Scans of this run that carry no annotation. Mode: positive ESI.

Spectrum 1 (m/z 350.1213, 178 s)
106.0651 (999), 103.0552 (688), 176.1266 (634), 192.0502 (622), 114.0042 (544), 231.9497 (497), 110.0713 (479), 269.9177 (431), 204.9254 (419), 209.1434 (413), 291.1134 (413), 118.0623 (401), 214.0474 (395), 245.9146 (395)

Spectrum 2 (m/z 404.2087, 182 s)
173.1322 (999), 203.1459 (868), 201.1257 (818), 120.0815 (666), 235.1210 (458), 147.0778 (441), 102.0561 (363), 207.1221 (346), 280.1288 (340), 116.0693 (336), 267.1504 (336), 202.1291 (330), 306.6674 (279), 125.1348 (269)

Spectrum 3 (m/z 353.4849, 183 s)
136.0774 (999), 294.9023 (432), 119.0485 (414), 294.8708 (366), 345.1626 (362), 162.9750 (349), 248.0571 (345), 114.0638 (331), 301.9009 (331), 285.1778 (323), 257.0995 (319), 339.1364 (319), 159.0933 (305), 344.1502 (305)

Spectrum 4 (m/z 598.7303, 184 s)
598.7327 (999), 590.2223 (201), 589.7142 (118), 525.2084 (94), 486.2110 (64), 548.6746 (55), 115.0906 (54), 480.1216 (54), 583.5452 (54), 593.2387 (52), 579.6959 (52), 495.3683 (51), 494.7705 (50), 593.7187 (50)

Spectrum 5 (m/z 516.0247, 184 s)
155.0839 (999), 188.0742 (892), 127.0885 (640), 201.0898 (604), 173.0987 (585), 205.0984 (482), 189.0802 (369), 146.0575 (310), 156.0878 (310), 512.6002 (288), 440.2432 (271), 497.6078 (268), 507.2678 (265), 442.9407 (242)

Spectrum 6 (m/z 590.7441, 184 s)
588.2397 (999), 148.0622 (855), 497.2038 (796), 363.1557 (686), 346.1320 (660), 204.1426 (652), 490.2611 (652), 512.8224 (652), 136.0653 (576), 352.2085 (576), 543.2956 (576), 127.0858 (559), 138.0621 (559), 248.0665 (550)

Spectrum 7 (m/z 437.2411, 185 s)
437.2406 (999), 110.0741 (299), 136.0772 (168), 120.0818 (164), 353.2189 (146), 435.7200 (139), 231.1243 (110), 126.0559 (107), 241.0653 (107), 244.1420 (105), 331.6756 (105), 309.2589 (101), 150.0701 (98), 272.1227 (95)

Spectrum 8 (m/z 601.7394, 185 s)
599.2194 (999), 598.7405 (771), 599.7225 (628), 600.2274 (475), 590.2136 (241), 534.6793 (230), 217.0862 (197), 518.9232 (170), 585.2532 (170), 585.7636 (164), 229.1580 (161), 413.8915 (161), 486.6851 (155), 501.7852 (155)

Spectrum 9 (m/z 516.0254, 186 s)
188.0757 (999), 205.1010 (702), 127.0872 (675), 207.1106 (607), 155.0821 (560), 435.3213 (540), 508.8043 (513), 506.9326 (506), 389.2242 (500), 331.1394 (493), 466.7844 (493), 113.0712 (486), 490.2170 (479), 351.2194 (472)

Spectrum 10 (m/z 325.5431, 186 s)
279.1105 (999), 240.0854 (671), 288.9070 (671), 263.9139 (663), 266.1122 (591), 273.9082 (591), 254.8833 (583), 159.1410 (559), 220.0697 (551), 242.2023 (551), 171.0503 (543), 262.1307 (536), 223.9305 (519), 270.9224 (519)

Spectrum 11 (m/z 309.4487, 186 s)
269.9200 (999), 288.9304 (917), 259.1148 (800), 256.1393 (766), 165.1401 (753), 276.9196 (746), 129.1019 (602), 275.8980 (554), 240.1748 (506), 193.1371 (500), 271.0666 (500), 272.8799 (500), 284.1414 (493), 241.0546 (479)

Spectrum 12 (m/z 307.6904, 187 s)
125.0720 (999), 256.1493 (938), 259.1108 (878), 129.1066 (830), 159.0959 (722), 261.0942 (587), 284.1477 (533), 188.0788 (513), 236.1116 (506), 249.9382 (506), 276.1360 (479), 268.9050 (466), 276.1923 (466), 225.1443 (439)

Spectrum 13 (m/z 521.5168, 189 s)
451.4971 (999), 442.4867 (819), 386.4741 (609), 424.4896 (479), 498.4969 (462), 433.4746 (453), 480.4975 (453), 507.5089 (411), 428.1962 (378), 490.6005 (378), 391.8081 (344), 182.0819 (340), 339.2133 (332), 519.1907 (323)

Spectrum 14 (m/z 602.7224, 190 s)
600.7211 (999), 599.7236 (631), 600.2127 (563), 599.7173 (527), 601.1986 (381), 592.7250 (327), 430.1405 (322), 600.8246 (318), 357.0995 (313), 591.1953 (304), 562.8574 (300), 338.1476 (295), 469.1134 (291), 563.2919 (291)

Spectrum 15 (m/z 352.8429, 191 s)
110.0708 (999), 294.9055 (477), 324.6578 (439), 282.9138 (418), 230.9335 (405), 270.9173 (401), 310.1624 (380), 268.9050 (343), 280.1322 (343), 120.0849 (330), 294.1604 (322), 278.9001 (318), 290.9073 (318), 248.9355 (313)

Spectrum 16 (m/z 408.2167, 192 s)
159.0943 (999), 375.6691 (684), 342.8133 (643), 110.0694 (518), 187.0894 (509), 388.8938 (462), 277.1529 (393), 269.1596 (389), 135.1221 (361), 290.8961 (361), 352.8761 (347), 393.6697 (333), 278.1272 (328), 330.8099 (328)

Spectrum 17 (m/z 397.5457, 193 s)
188.0731 (999), 333.1805 (733), 324.6714 (718), 294.1736 (538), 377.1500 (317), 379.6971 (295), 101.0711 (283), 205.0972 (279), 358.1270 (276), 389.2085 (276), 260.1468 (267), 389.6984 (264), 198.1266 (259), 139.0984 (247)

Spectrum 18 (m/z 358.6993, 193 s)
167.0828 (999), 185.0944 (523), 280.1667 (318), 157.0959 (289), 217.0855 (259), 203.1443 (255), 298.1839 (245), 299.9099 (220), 355.1660 (219), 281.1717 (195), 252.1763 (191), 268.1295 (183), 199.0727 (170), 139.0859 (169)

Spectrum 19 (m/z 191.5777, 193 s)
162.0382 (999), 106.0655 (981), 145.0758 (740), 173.0693 (565), 118.0664 (532), 114.0381 (529), 117.0555 (408), 121.0127 (387), 130.0650 (383), 116.0517 (350), 160.0446 (346), 157.0715 (328), 121.0644 (295), 115.0420 (262)

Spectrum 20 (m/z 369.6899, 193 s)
126.0539 (999), 302.1559 (713), 280.1630 (567), 167.0838 (553), 338.1720 (490), 366.1514 (461), 296.1503 (441), 199.1940 (432), 171.0784 (427), 225.1219 (422), 250.1144 (422), 354.8820 (422), 282.8636 (417), 275.8848 (407)

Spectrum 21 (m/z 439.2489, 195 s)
279.1369 (999), 386.7349 (858), 136.0817 (553), 338.2027 (507), 387.2406 (469), 129.1018 (427), 182.0817 (412), 363.1976 (370), 351.1933 (336), 372.7217 (328), 358.2082 (324), 340.6738 (305), 346.0431 (305), 394.3571 (297)

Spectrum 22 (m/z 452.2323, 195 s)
136.0779 (999), 370.8804 (743), 413.2666 (704), 213.9222 (532), 342.1079 (512), 392.6910 (506), 348.8662 (500), 357.9914 (500), 452.2388 (493), 446.8867 (487), 309.1014 (468), 326.1353 (461), 391.8987 (461), 332.1578 (448)

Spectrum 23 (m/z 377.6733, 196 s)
312.9134 (999), 136.0778 (839), 319.1512 (823), 276.1134 (604), 304.1432 (588), 368.6703 (588), 301.1338 (550), 311.1363 (546), 334.1521 (500), 377.6759 (491), 310.1473 (458), 296.8940 (449), 333.1498 (449), 231.1728 (441)

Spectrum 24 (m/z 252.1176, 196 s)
234.9491 (999), 117.9991 (712), 212.9540 (637), 192.0765 (513), 198.9176 (493), 239.0873 (493), 235.9477 (465), 241.1226 (459), 172.0879 (452), 172.9688 (445), 239.9281 (445), 159.0331 (438), 181.0494 (438), 210.9279 (438)

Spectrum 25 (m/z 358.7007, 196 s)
120.0798 (999), 201.1209 (730), 185.0929 (704), 167.0811 (628), 252.1676 (557), 115.0884 (525), 318.8659 (519), 189.1229 (506), 134.9440 (500), 337.3868 (487), 157.0989 (468), 205.9837 (435), 281.8911 (435), 296.1503 (429)

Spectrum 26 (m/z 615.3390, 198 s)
234.1128 (999), 133.0641 (686), 613.3949 (599), 606.7958 (593), 537.2298 (566), 497.5456 (513), 438.7662 (506), 506.6070 (506), 453.2324 (480), 478.8056 (480), 437.7330 (473), 477.6696 (473), 399.7066 (466), 400.3176 (466)

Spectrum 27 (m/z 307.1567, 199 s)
120.0808 (999), 103.0544 (387), 265.9077 (383), 269.9210 (349), 225.1042 (341), 281.0790 (318), 283.1013 (294), 261.0074 (287), 119.0396 (283), 277.1473 (283), 238.8842 (275), 282.9108 (271), 254.0610 (267), 184.9369 (263)

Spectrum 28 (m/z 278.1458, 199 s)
198.1140 (999), 134.9435 (885), 120.0803 (742), 212.1097 (742), 110.0758 (700), 180.9465 (694), 212.9234 (622), 195.9128 (604), 198.9566 (604), 127.1024 (479), 233.1516 (461), 236.9526 (461), 194.9180 (449), 221.9366 (437)

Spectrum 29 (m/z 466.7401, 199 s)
182.0817 (999), 136.0768 (789), 159.0950 (771), 132.1031 (666), 446.8687 (635), 157.1339 (623), 239.1033 (598), 388.9036 (586), 370.8890 (561), 381.8933 (549), 327.2239 (542), 129.0972 (481), 398.1444 (475), 234.1220 (456)

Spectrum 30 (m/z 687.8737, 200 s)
687.8730 (999), 159.0281 (285), 548.8331 (281), 647.3474 (268), 556.7643 (260), 567.4372 (252), 583.7279 (248), 532.6912 (235), 150.0628 (231), 613.2202 (231), 685.4017 (231), 157.0965 (227), 487.2033 (227), 130.0692 (223)

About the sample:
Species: Homo sapiens
Mass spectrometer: maXis
Sample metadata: material: sputum; method: Bruker maXis qTOF, positive mode, LC-MS/MS; extract: ethyl acetate then methanol; clinical group: cystic fibrosis
Study: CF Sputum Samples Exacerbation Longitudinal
